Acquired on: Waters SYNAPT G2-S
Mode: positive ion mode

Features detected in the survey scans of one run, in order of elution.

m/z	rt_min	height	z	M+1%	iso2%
144.303	3.65	4.5e2	-	-	-
144.325	3.65	4.3e2	-	-	-
129.044	3.65	4.0e2	-	-	-
144.384	3.67	1.2e3	-	-	-
180.138	3.67	7.1e2	-	-	-
690.580	3.67	6.6e2	-	-	-
144.423	3.67	5.1e2	-	-	-
275.072	3.67	4.0e2	-	-	-
226.155	3.68	1.8e3	-	-	-
141.102	3.68	7.4e2	-	-	-
754.083	3.68	7.3e2	1	57	-
775.075	3.68	6.8e2	1	33	-
774.076	3.68	4.2e2	-	-	-
134.097	3.70	1.1e3	-	-	-
815.097	3.70	1.1e3	2	102	-
690.087	3.70	6.8e2	-	-	-
626.578	3.70	6.2e2	1	59	-
253.032	3.72	1.7e3	-	-	-
751.595	3.72	1.5e3	-	-	-
239.138	3.72	1.3e3	-	-	-
690.081	3.72	6.7e2	-	-	-
252.038	3.73	1.1e3	-	-	-
504.064	3.73	4.9e2	-	-	-
127.020	3.73	4.6e2	-	-	-
116.107	3.75	1.8e3	-	-	-
165.102	3.75	1.6e3	-	-	-
225.159	3.75	1.2e3	-	-	-
183.113	3.77	1.2e3	-	-	-
775.068	3.77	6.3e2	-	-	-
223.143	3.77	5.6e2	-	-	-
204.149	3.80	2.2e3	-	-	-
275.197	3.80	4.8e2	-	-	-
100.076	3.81	9.4e2	-	-	-
143.117	3.81	5.5e2	-	-	-
178.087	3.81	4.6e2	-	-	-
252.064	3.83	7.6e2	-	-	-
523.048	3.83	7.2e2	-	-	-
120.102	3.85	1.3e3	-	-	-
138.103	3.85	5.6e2	-	-	-
225.123	3.85	5.6e2	-	-	-
159.121	3.85	5.4e2	-	-	-
148.004	3.85	5.0e2	-	-	-
276.160	3.85	4.0e2	-	-	-
209.127	3.87	2.2e3	-	-	-
773.073	3.87	2.1e3	-	-	-
180.088	3.87	1.9e3	-	-	-
332.133	3.87	1.6e3	-	-	-
197.128	3.87	5.4e2	-	-	-
240.267	3.87	4.1e2	-	-	-
180.101	3.88	1.4e3	-	-	-
170.063	3.88	7.0e2	-	-	-
179.004	3.90	2.1e3	-	-	-
145.134	3.90	2.0e3	-	-	-
128.107	3.90	1.1e3	-	-	-
280.165	3.90	5.1e2	-	-	-
119.060	3.90	4.4e2	-	-	-
152.071	3.92	1.0e3	-	-	-
334.337	3.92	4.8e2	-	-	-
398.016	3.93	7.0e2	-	-	-
398.023	3.95	8.1e2	1	25	52
503.056	3.95	4.4e2	-	-	-
218.138	3.97	2.2e3	1	16	-
168.149	3.99	7.8e2	-	-	-
240.269	3.99	4.6e2	-	-	-
284.330	4.00	9.0e2	-	-	-
288.983	4.00	9.0e2	-	-	-
114.091	4.02	1.3e3	-	-	-
163.968	4.02	9.5e2	-	-	-
124.112	4.02	5.1e2	-	-	-
189.017	4.02	5.1e2	-	-	-
287.159	4.04	7.9e2	-	-	-
398.031	4.04	6.6e2	-	-	-
325.052	4.04	4.6e2	-	-	-
209.117	4.07	6.2e2	-	-	-
180.050	4.07	4.1e2	-	-	-
124.087	4.08	1.9e3	-	-	-
166.097	4.08	1.3e3	-	-	-
133.032	4.08	1.1e3	-	-	-
170.092	4.08	1.1e3	-	-	-
136.039	4.08	6.9e2	-	-	-
523.040	4.08	6.5e2	-	-	-
255.064	4.08	5.7e2	1	24	-
209.119	4.08	5.2e2	-	-	-
210.112	4.08	4.5e2	-	-	-
220.045	4.08	4.5e2	-	-	-
183.112	4.08	4.3e2	-	-	-
269.148	4.08	4.1e2	-	-	-
194.092	4.10	7.7e2	-	-	-
110.060	4.10	5.6e2	-	-	-
160.037	4.10	5.6e2	-	-	-
458.468	4.10	4.7e2	-	-	-
305.185	4.12	8.4e2	-	-	-
431.095	4.12	7.4e2	1	31	-
120.044	4.12	5.4e2	-	-	-
240.053	4.12	5.1e2	-	-	-
262.039	4.12	4.7e2	-	-	-
206.118	4.12	4.1e2	-	-	-
227.126	4.12	4.0e2	-	-	-
157.061	4.13	6.7e2	-	-	-
220.117	4.15	1.6e3	1	11	-
